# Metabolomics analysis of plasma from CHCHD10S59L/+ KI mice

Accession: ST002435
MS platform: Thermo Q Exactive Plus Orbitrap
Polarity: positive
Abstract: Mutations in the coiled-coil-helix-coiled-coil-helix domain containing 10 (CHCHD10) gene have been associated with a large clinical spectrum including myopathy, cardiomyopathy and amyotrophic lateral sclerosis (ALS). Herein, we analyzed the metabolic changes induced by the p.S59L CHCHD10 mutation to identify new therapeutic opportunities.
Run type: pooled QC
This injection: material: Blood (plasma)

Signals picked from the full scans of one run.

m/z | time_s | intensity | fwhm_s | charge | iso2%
293.212 | 66 | 1.4e7 | 4 | 1 | -
696.596 | 66 | 4.5e6 | 3 | 1 | -
383.332 | 67 | 2.1e7 | 6 | 1 | 4
869.377 | 67 | 5.5e6 | 3 | - | -
698.611 | 67 | 5.5e6 | 3 | 1 | 14
369.353 | 67 | 1.0e8 | 5 | 1 | 4
367.337 | 67 | 1.3e7 | 5 | 1 | -
333.207 | 68 | 4.6e6 | 5 | 1 | -
654.334 | 68 | 3.4e7 | 3 | 1 | 8
637.307 | 68 | 2.2e7 | 3 | 1 | 7
351.218 | 68 | 4.4e6 | 5 | 1 | -
176.107 | 70 | 5.6e6 | 2 | 1 | -
383.234 | 70 | 3.7e6 | 2 | - | -
133.101 | 70 | 4.4e7 | 3 | 1 | -
189.113 | 70 | 2.2e7 | 3 | 1 | -
149.096 | 70 | 1.7e7 | 3 | 1 | -
429.374 | 70 | 1.0e7 | 4 | 1 | -
147.081 | 70 | 9.9e6 | 3 | 1 | -
91.055 | 70 | 5.6e6 | 6 | 1 | -
485.291 | 71 | 3.1e8 | 3 | 1 | 6
337.202 | 71 | 4.0e7 | 3 | 1 | 3
530.349 | 71 | 1.1e7 | 2 | 1 | 11
351.181 | 71 | 6.0e6 | 3 | 1 | -
105.070 | 71 | 5.4e6 | 5 | - | -
467.281 | 71 | 4.5e6 | 3 | 1 | -
335.186 | 71 | 4.3e6 | 3 | 1 | -
319.191 | 71 | 3.7e6 | 3 | 1 | -
502.317 | 71 | 1.7e8 | 3 | 1 | 7
295.228 | 71 | 1.8e7 | 3 | 1 | -
353.197 | 71 | 1.8e7 | 4 | 1 | 4
303.233 | 71 | 5.5e6 | 2 | 1 | -
297.243 | 71 | 3.9e6 | 3 | 1 | -
277.217 | 71 | 1.6e7 | 3 | 1 | -
311.222 | 71 | 5.9e6 | 3 | 1 | -
501.286 | 71 | 5.7e6 | 5 | - | -
410.400 | 71 | 4.0e6 | 3 | 1 | -
293.212 | 71 | 1.6e7 | 3 | 1 | -
338.342 | 72 | 1.2e8 | 3 | 1 | 3
228.196 | 72 | 5.3e7 | 3 | 1 | -
401.343 | 72 | 2.4e7 | 3 | 1 | 5
244.191 | 72 | 2.4e7 | 3 | 1 | -
209.154 | 72 | 1.6e7 | 3 | 1 | -
312.327 | 72 | 1.1e7 | 3 | - | -
208.170 | 72 | 9.5e6 | 3 | 1 | -
191.143 | 72 | 8.4e6 | 3 | 1 | -
193.159 | 72 | 6.8e6 | 3 | 1 | -
175.148 | 72 | 6.1e6 | 3 | 1 | -
118.066 | 72 | 5.9e6 | 3 | - | -
211.170 | 72 | 5.4e6 | 3 | 1 | -
226.181 | 72 | 5.4e7 | 3 | 1 | -
173.133 | 72 | 1.2e7 | 3 | 1 | -
198.186 | 72 | 1.1e7 | 4 | 1 | -
163.148 | 72 | 7.6e6 | 3 | 1 | -
67.055 | 72 | 4.0e6 | 1 | - | -
393.287 | 72 | 8.5e7 | 3 | 1 | 3
376.260 | 72 | 7.9e7 | 3 | 1 | 4
310.311 | 72 | 1.2e7 | 3 | 1 | -
619.616 | 72 | 6.9e6 | 2 | 1 | 14
181.159 | 72 | 4.4e6 | 2 | - | -
247.243 | 73 | 1.5e7 | 3 | 1 | -
398.243 | 73 | 4.3e6 | 2 | 1 | -
284.295 | 73 | 1.5e8 | 3 | 1 | 2
265.253 | 73 | 5.4e7 | 3 | 1 | 2
67.055 | 73 | 9.5e6 | 1 | - | -
200.165 | 73 | 6.2e6 | 3 | 1 | -
354.338 | 73 | 5.3e6 | 2 | - | -
198.149 | 73 | 3.9e6 | 2 | - | -
282.280 | 73 | 2.1e9 | 3 | 1 | 2
352.322 | 73 | 3.6e7 | 3 | 1 | 4
611.538 | 73 | 9.3e6 | 2 | 1 | 14
565.568 | 73 | 6.1e6 | 3 | - | -
123.117 | 73 | 4.2e6 | 5 | - | -
563.553 | 74 | 5.0e7 | 3 | 1 | -
135.081 | 74 | 3.4e7 | 3 | 1 | -
107.086 | 74 | 1.6e7 | 3 | - | -
81.071 | 74 | 8.1e6 | 4 | - | -
561.537 | 74 | 6.9e6 | 3 | 1 | -
415.213 | 74 | 6.4e6 | 3 | 1 | -
97.102 | 74 | 5.2e6 | 3 | - | -
147.117 | 74 | 5.0e6 | 4 | - | -
83.086 | 74 | 4.2e6 | 2 | - | -
184.170 | 74 | 3.9e6 | 4 | - | -
172.134 | 74 | 1.7e8 | 3 | 1 | -
170.118 | 74 | 9.1e7 | 3 | 1 | -
109.102 | 74 | 8.5e7 | 3 | 1 | -
188.129 | 74 | 7.6e7 | 3 | 1 | -
155.107 | 74 | 6.2e7 | 3 | 1 | 2
153.091 | 74 | 3.9e7 | 3 | 1 | -
142.123 | 74 | 3.4e7 | 3 | 1 | -
125.097 | 74 | 2.3e7 | 3 | 1 | -
173.118 | 74 | 1.7e7 | 3 | 1 | 14
537.537 | 74 | 1.5e7 | 2 | 1 | 5
171.102 | 74 | 1.4e7 | 6 | 1 | -
152.107 | 74 | 1.3e7 | 3 | 1 | -
95.086 | 74 | 1.2e7 | 4 | 1 | -
659.522 | 74 | 1.0e7 | 2 | 1 | 8
501.325 | 74 | 9.1e6 | 3 | - | -
93.071 | 74 | 7.8e6 | 3 | - | -
336.327 | 74 | 7.3e6 | 4 | 1 | -
117.070 | 74 | 7.0e6 | 2 | 1 | 38
111.081 | 74 | 6.1e6 | 4 | - | -
114.092 | 74 | 4.8e6 | 3 | - | -
212.201 | 74 | 4.6e6 | 3 | - | -
210.149 | 74 | 4.5e6 | 3 | - | -
165.128 | 74 | 4.3e6 | 3 | 1 | -
256.264 | 74 | 4.7e8 | 3 | 1 | 1
118.066 | 74 | 1.6e7 | 4 | 1 | -
119.086 | 74 | 9.2e6 | 3 | 1 | -
137.096 | 74 | 7.4e6 | 3 | 1 | -
149.133 | 74 | 4.7e6 | 6 | - | -
263.238 | 74 | 3.7e7 | 5 | 1 | -
324.291 | 74 | 7.4e6 | 3 | 1 | -
182.154 | 74 | 7.2e6 | 3 | 1 | -
280.264 | 75 | 2.5e8 | 5 | 1 | -
387.194 | 75 | 1.9e7 | 2 | 1 | -
339.302 | 75 | 1.7e7 | 3 | 1 | -
245.227 | 75 | 9.0e6 | 5 | 1 | -
281.248 | 75 | 5.7e6 | 3 | - | -
169.123 | 75 | 5.0e6 | 3 | - | -
298.275 | 75 | 1.4e8 | 3 | 1 | 2
228.233 | 75 | 2.4e7 | 3 | 1 | -
208.134 | 75 | 1.1e7 | 3 | 1 | -
156.139 | 75 | 1.0e7 | 3 | 1 | -
233.227 | 75 | 8.4e6 | 3 | - | -
284.259 | 75 | 4.7e6 | 4 | 1 | -
296.259 | 75 | 9.0e8 | 3 | 1 | 2
279.233 | 75 | 7.7e7 | 3 | 1 | 2
282.244 | 75 | 9.1e6 | 2 | 1 | -
235.091 | 75 | 3.9e6 | 3 | - | -
318.241 | 76 | 1.1e7 | 3 | 1 | -
251.238 | 76 | 7.9e6 | 3 | 1 | -
183.138 | 76 | 4.1e6 | 3 | - | -
243.211 | 76 | 3.8e6 | 3 | 1 | -
277.101 | 76 | 2.4e7 | 3 | 1 | 6
270.243 | 76 | 2.0e7 | 3 | 1 | -
261.222 | 76 | 1.3e7 | 3 | - | -
200.201 | 76 | 1.0e7 | 3 | 1 | -
377.327 | 76 | 4.8e6 | 2 | 1 | -
310.238 | 76 | 8.0e7 | 4 | 1 | 2
292.228 | 76 | 5.7e7 | 3 | 1 | -
278.249 | 76 | 2.9e7 | 4 | 1 | -
293.212 | 76 | 1.6e7 | 3 | - | -
435.396 | 76 | 1.6e7 | 3 | 1 | -
394.354 | 76 | 7.6e6 | 3 | 1 | -
341.317 | 76 | 6.4e6 | 3 | 1 | -
275.201 | 76 | 4.5e6 | 5 | 1 | -
268.228 | 76 | 4.2e6 | 2 | - | -
254.212 | 77 | 1.4e7 | 3 | 1 | -
409.380 | 77 | 5.2e6 | 3 | 1 | -
242.212 | 78 | 4.2e6 | 3 | - | -
458.349 | 78 | 5.8e6 | 3 | 1 | -
478.199 | 78 | 5.0e6 | 3 | 1 | -
228.196 | 78 | 7.5e7 | 3 | 1 | 1
193.159 | 78 | 1.1e7 | 3 | 1 | -
175.149 | 78 | 8.4e6 | 3 | 1 | -
211.170 | 78 | 7.5e6 | 3 | 1 | -
240.196 | 78 | 7.2e6 | 3 | 1 | -
254.248 | 78 | 5.7e6 | 4 | 1 | -
312.254 | 78 | 1.9e7 | 7 | 1 | -
314.270 | 78 | 1.9e7 | 4 | 1 | -
276.233 | 78 | 1.3e7 | 3 | 1 | -
294.244 | 79 | 1.0e8 | 6 | 1 | -
214.181 | 79 | 2.2e7 | 2 | 1 | -
438.380 | 79 | 9.2e6 | 2 | 1 | -
144.139 | 79 | 9.9e6 | 2 | 1 | -
393.195 | 79 | 8.7e6 | 3 | 1 | 35
315.135 | 79 | 6.9e6 | 3 | 1 | -
328.249 | 79 | 4.0e6 | 3 | 1 | -
226.181 | 79 | 9.1e7 | 2 | 1 | -
245.150 | 79 | 2.0e7 | 2 | 1 | -
254.095 | 79 | 8.3e6 | 2 | 1 | 31
180.175 | 79 | 7.9e6 | 2 | 1 | -
326.233 | 79 | 7.0e6 | 3 | 1 | -
424.365 | 79 | 4.1e6 | 2 | 1 | -
244.191 | 80 | 3.1e7 | 2 | 1 | -
200.165 | 80 | 3.1e7 | 2 | 1 | -
183.138 | 80 | 5.4e6 | 2 | 1 | -
212.165 | 80 | 1.8e7 | 3 | 1 | -
502.375 | 80 | 5.7e6 | 2 | 1 | -
316.285 | 80 | 4.2e6 | 2 | 1 | -
186.149 | 81 | 1.4e7 | 2 | 1 | -
199.144 | 81 | 5.9e6 | 2 | 1 | 14
439.391 | 81 | 4.6e6 | 2 | 1 | -
198.149 | 81 | 6.2e7 | 2 | 1 | 1
210.149 | 81 | 6.0e7 | 2 | 1 | -
228.160 | 81 | 5.0e7 | 2 | 1 | -
182.154 | 81 | 4.7e7 | 2 | 1 | -
147.117 | 81 | 1.9e7 | 2 | 1 | -
165.128 | 81 | 1.7e7 | 2 | 1 | -
135.117 | 81 | 1.2e7 | 2 | 1 | -
202.144 | 81 | 1.2e7 | 2 | 1 | -
216.160 | 81 | 9.9e6 | 2 | 1 | -
181.123 | 81 | 8.7e6 | 2 | 1 | -
123.117 | 81 | 5.3e6 | 2 | - | -
181.026 | 81 | 5.2e6 | 2 | - | -
121.102 | 81 | 4.8e6 | 4 | 1 | -
482.406 | 81 | 4.0e6 | 3 | 1 | -
168.139 | 81 | 3.8e6 | 2 | - | -
163.112 | 81 | 3.7e6 | 2 | 1 | -
152.144 | 81 | 7.6e6 | 2 | 1 | -
196.134 | 81 | 3.8e6 | 2 | - | -
67.055 | 82 | 1.8e7 | 1 | 1 | -
212.092 | 82 | 3.8e6 | 2 | - | -
155.107 | 82 | 1.3e8 | 2 | 1 | -
137.096 | 82 | 1.5e7 | 2 | 1 | -
119.086 | 82 | 1.1e7 | 3 | 1 | -
184.134 | 82 | 9.2e6 | 3 | 1 | -
81.071 | 82 | 8.1e6 | 3 | - | -
79.055 | 82 | 7.6e6 | 2 | - | -
83.086 | 82 | 4.6e6 | 3 | - | -
111.081 | 82 | 4.6e6 | 3 | - | -
361.140 | 82 | 4.5e6 | 3 | 1 | -
207.160 | 82 | 4.1e6 | 2 | - | -
170.118 | 82 | 8.2e8 | 3 | 1 | -
172.133 | 82 | 3.2e8 | 2 | 1 | -
188.129 | 82 | 1.6e8 | 3 | 1 | 1
142.123 | 82 | 1.6e8 | 3 | 1 | -
109.102 | 82 | 1.4e8 | 2 | 1 | -
124.113 | 82 | 1.4e8 | 3 | 1 | -
153.091 | 82 | 5.2e7 | 3 | 1 | 2
125.097 | 82 | 5.0e7 | 3 | 1 | -
107.086 | 82 | 4.9e7 | 3 | 1 | 2
152.107 | 82 | 4.5e7 | 3 | 1 | -
118.066 | 82 | 4.1e7 | 3 | 1 | -
135.081 | 82 | 3.7e7 | 3 | 1 | -
173.118 | 82 | 2.7e7 | 2 | 1 | -
353.281 | 82 | 1.8e7 | 2 | 1 | -
381.312 | 82 | 1.4e7 | 2 | 1 | -
297.255 | 82 | 1.4e7 | 2 | 1 | -
530.316 | 82 | 1.3e7 | 2 | 1 | 36
141.091 | 82 | 1.3e7 | 1 | 1 | -
117.070 | 82 | 1.1e7 | 2 | 1 | 31
290.212 | 82 | 1.0e7 | 2 | 1 | -
105.070 | 82 | 8.8e6 | 4 | 1 | -
464.284 | 82 | 8.4e6 | 2 | 1 | -
171.149 | 82 | 7.8e6 | 3 | - | -
97.102 | 82 | 7.6e6 | 5 | 1 | -
154.123 | 82 | 6.3e6 | 2 | 1 | -
365.281 | 82 | 6.1e6 | 2 | 1 | -
273.186 | 82 | 4.8e6 | 2 | 1 | -
295.239 | 82 | 4.5e6 | 2 | - | -
291.196 | 82 | 4.2e6 | 2 | 1 | -
174.055 | 82 | 3.7e6 | 2 | - | -
325.249 | 82 | 5.1e8 | 2 | 1 | 2
341.244 | 82 | 4.8e7 | 3 | 1 | 3
158.118 | 82 | 3.3e7 | 3 | 1 | -
339.229 | 82 | 2.7e7 | 3 | 1 | -
95.086 | 82 | 2.6e7 | 3 | 1 | -
308.223 | 82 | 2.1e7 | 2 | 1 | 3
171.102 | 82 | 7.2e6 | 3 | 1 | -
93.071 | 82 | 6.0e6 | 3 | - | -
91.055 | 82 | 5.6e6 | 3 | - | -
100.113 | 82 | 4.7e6 | 3 | - | -
500.306 | 82 | 4.4e6 | 2 | 1 | -
311.234 | 83 | 7.3e7 | 3 | 1 | 1
339.265 | 83 | 1.2e7 | 2 | 1 | -
627.537 | 83 | 8.7e6 | 2 | 1 | 11
478.365 | 83 | 5.6e6 | 2 | 1 | -
343.260 | 83 | 4.3e6 | 3 | - | -
327.229 | 83 | 1.4e7 | 3 | 1 | -
347.232 | 83 | 8.1e6 | 4 | 1 | -
240.079 | 83 | 6.6e6 | 3 | - | -
759.516 | 83 | 5.3e6 | 3 | 1 | -
297.218 | 84 | 5.0e6 | 4 | 1 | -
231.106 | 84 | 1.3e7 | 5 | 1 | -
326.379 | 84 | 1.4e7 | 3 | 1 | -
160.134 | 85 | 2.3e7 | 10 | 1 | -
323.234 | 85 | 1.3e7 | 7 | 1 | -
143.107 | 85 | 4.6e6 | 10 | - | -
210.111 | 85 | 1.6e7 | 6 | - | -
156.102 | 85 | 1.0e7 | 11 | - | -
616.179 | 86 | 3.4e7 | 5 | 1 | 8
803.301 | 86 | 6.1e6 | 4 | 1 | 14
480.279 | 87 | 4.5e6 | 5 | - | -
222.069 | 87 | 3.8e6 | 2 | 1 | 35
254.095 | 88 | 9.2e6 | 3 | 1 | 32
180.066 | 89 | 1.1e7 | 6 | 1 | -
105.034 | 90 | 1.3e7 | 6 | - | -
146.060 | 90 | 8.3e6 | 13 | 1 | -
370.307 | 94 | 4.5e6 | 4 | 1 | -
220.119 | 95 | 5.7e7 | 6 | 1 | 1
339.229 | 95 | 1.4e7 | 5 | 1 | -
357.239 | 95 | 6.9e6 | 11 | - | -
184.097 | 95 | 6.5e6 | 8 | - | -
202.108 | 95 | 5.9e6 | 7 | 1 | -
242.139 | 96 | 6.9e6 | 5 | 1 | -
250.094 | 96 | 6.2e6 | 10 | 1 | -
287.197 | 96 | 5.2e6 | 6 | - | -
113.035 | 98 | 1.7e7 | 8 | 1 | -
123.056 | 99 | 3.9e7 | 8 | 1 | -
139.076 | 103 | 4.1e6 | 14 | 1 | -
123.081 | 103 | 3.7e6 | 7 | - | -
156.102 | 104 | 2.2e7 | 9 | 1 | -
282.280 | 104 | 1.0e7 | 1 | 1 | -
296.259 | 104 | 3.9e6 | 1 | 1 | -
159.052 | 106 | 4.8e6 | 9 | 1 | -
186.113 | 106 | 1.3e7 | 7 | - | -
240.079 | 108 | 6.3e6 | 5 | 1 | 32
153.066 | 109 | 5.0e6 | 5 | 1 | -
115.051 | 110 | 1.4e7 | 5 | 1 | -
133.061 | 110 | 8.3e6 | 5 | 1 | -
90.056 | 110 | 6.0e6 | 5 | 1 | -
195.123 | 111 | 9.6e6 | 7 | 1 | -
121.040 | 112 | 2.0e7 | 6 | 1 | -
61.041 | 113 | 1.2e8 | 8 | 1 | -
172.097 | 116 | 4.3e6 | 5 | - | -
169.036 | 118 | 2.2e7 | 10 | - | -
375.211 | 119 | 8.9e7 | 4 | 1 | 4
139.051 | 119 | 4.8e7 | 7 | 1 | -
153.041 | 120 | 6.1e6 | 11 | - | -
338.051 | 120 | 4.1e6 | 21 | - | -
122.097 | 125 | 6.7e6 | 24 | 1 | -
247.014 | 127 | 7.2e6 | 3 | 1 | 4
264.040 | 127 | 4.5e6 | 3 | 1 | -
256.300 | 127 | 4.1e6 | 13 | 1 | -
171.150 | 128 | 7.6e7 | 4 | 1 | -
137.046 | 128 | 5.6e7 | 3 | 1 | -
154.123 | 128 | 3.2e7 | 4 | 1 | -
141.091 | 128 | 9.8e6 | 8 | - | -
197.129 | 128 | 7.0e6 | 4 | 1 | -
214.155 | 128 | 4.8e7 | 4 | 1 | 1
170.118 | 129 | 1.0e7 | 1 | 1 | -
325.249 | 129 | 4.6e6 | 1 | 1 | -
239.149 | 129 | 1.4e7 | 5 | 1 | -
480.279 | 129 | 2.0e7 | 5 | 1 | 3
498.290 | 129 | 8.3e6 | 4 | 1 | 4
207.058 | 130 | 2.6e7 | 19 | - | -
301.177 | 130 | 3.7e6 | 5 | 1 | -
125.016 | 130 | 1.4e7 | 19 | 1 | 29
285.182 | 130 | 1.3e7 | 7 | 1 | 2
225.087 | 130 | 9.6e6 | 19 | - | -
266.114 | 130 | 3.7e6 | 5 | 1 | -
157.134 | 130 | 1.4e7 | 14 | - | -
209.055 | 130 | 8.1e6 | 19 | 1 | -
179.063 | 130 | 5.3e6 | 19 | - | -
140.107 | 131 | 6.4e6 | 14 | - | -
224.084 | 131 | 7.2e7 | 19 | - | -
200.140 | 131 | 1.4e7 | 14 | - | -
158.118 | 131 | 6.4e6 | 9 | - | -
226.081 | 132 | 2.3e7 | 19 | - | -
153.066 | 132 | 1.7e7 | 8 | 1 | -
176.129 | 132 | 6.5e6 | 7 | - | -
136.040 | 132 | 4.8e6 | 8 | - | -
154.050 | 133 | 7.3e6 | 7 | 1 | -
74.097 | 136 | 3.7e6 | 9 | - | -
283.176 | 137 | 7.2e6 | 8 | 1 | -
300.203 | 137 | 5.1e6 | 8 | - | -
333.164 | 138 | 1.8e7 | 13 | 1 | -
221.111 | 138 | 7.1e6 | 12 | - | -
259.166 | 138 | 3.9e6 | 7 | 1 | -
325.249 | 138 | 8.2e6 | 1 | 1 | -
245.150 | 141 | 1.2e7 | 5 | 1 | -
240.171 | 141 | 5.8e6 | 9 | 1 | -
416.112 | 142 | 5.0e6 | 9 | 1 | -
242.139 | 142 | 1.5e7 | 10 | 1 | 1
203.053 | 144 | 9.8e6 | 15 | - | -
198.098 | 148 | 1.1e7 | 12 | 1 | 1
180.087 | 150 | 8.5e6 | 16 | - | -
85.029 | 150 | 4.3e6 | 14 | - | -
289.177 | 150 | 5.3e6 | 9 | - | -
145.050 | 150 | 4.1e6 | 13 | 1 | -
180.033 | 152 | 5.0e6 | 7 | - | -
144.066 | 155 | 5.2e6 | 17 | - | -
427.118 | 156 | 1.3e7 | 9 | 1 | 4
241.082 | 157 | 1.0e7 | 9 | 1 | -
375.211 | 158 | 4.1e6 | 5 | - | -
112.051 | 158 | 3.9e6 | 10 | - | -
342.140 | 158 | 2.8e7 | 13 | 1 | -
204.087 | 158 | 5.0e6 | 11 | - | -
162.076 | 159 | 1.1e7 | 9 | 1 | -
319.148 | 160 | 5.0e6 | 38 | 1 | 6
295.133 | 162 | 5.9e6 | 11 | - | -
533.327 | 166 | 4.0e7 | 8 | 1 | 3
498.290 | 166 | 1.7e7 | 9 | 1 | 3
516.300 | 166 | 1.6e7 | 9 | 1 | 3
480.279 | 166 | 1.2e7 | 9 | 1 | 4
462.269 | 166 | 1.0e7 | 9 | 1 | 4
333.164 | 166 | 5.2e6 | 24 | - | -
240.079 | 170 | 7.9e7 | 17 | 1 | -
195.057 | 171 | 7.5e6 | 17 | - | -
177.047 | 171 | 4.1e6 | 16 | - | -
242.076 | 171 | 2.6e7 | 18 | - | -
112.051 | 171 | 4.0e6 | 10 | - | -
166.073 | 171 | 3.9e6 | 10 | - | -
134.082 | 172 | 4.5e6 | 23 | 1 | 4
139.051 | 174 | 3.8e6 | 8 | - | -
179.063 | 174 | 6.1e6 | 29 | - | -
238.100 | 177 | 5.7e8 | 29 | 1 | 32
207.058 | 177 | 1.7e7 | 29 | 1 | 32
171.149 | 177 | 1.6e7 | 17 | 1 | -
154.123 | 177 | 7.9e6 | 17 | - | -
241.100 | 178 | 2.7e7 | 29 | - | -
214.155 | 179 | 1.6e7 | 17 | - | -
388.255 | 179 | 3.7e6 | 14 | - | -
125.016 | 179 | 2.3e7 | 29 | 1 | 30
220.089 | 179 | 6.1e6 | 28 | - | -
146.082 | 184 | 5.4e6 | 182 | - | -
296.170 | 186 | 1.1e7 | 15 | 1 | -
130.050 | 187 | 1.0e7 | 5 | 1 | 2
231.135 | 189 | 5.4e6 | 6 | 1 | -
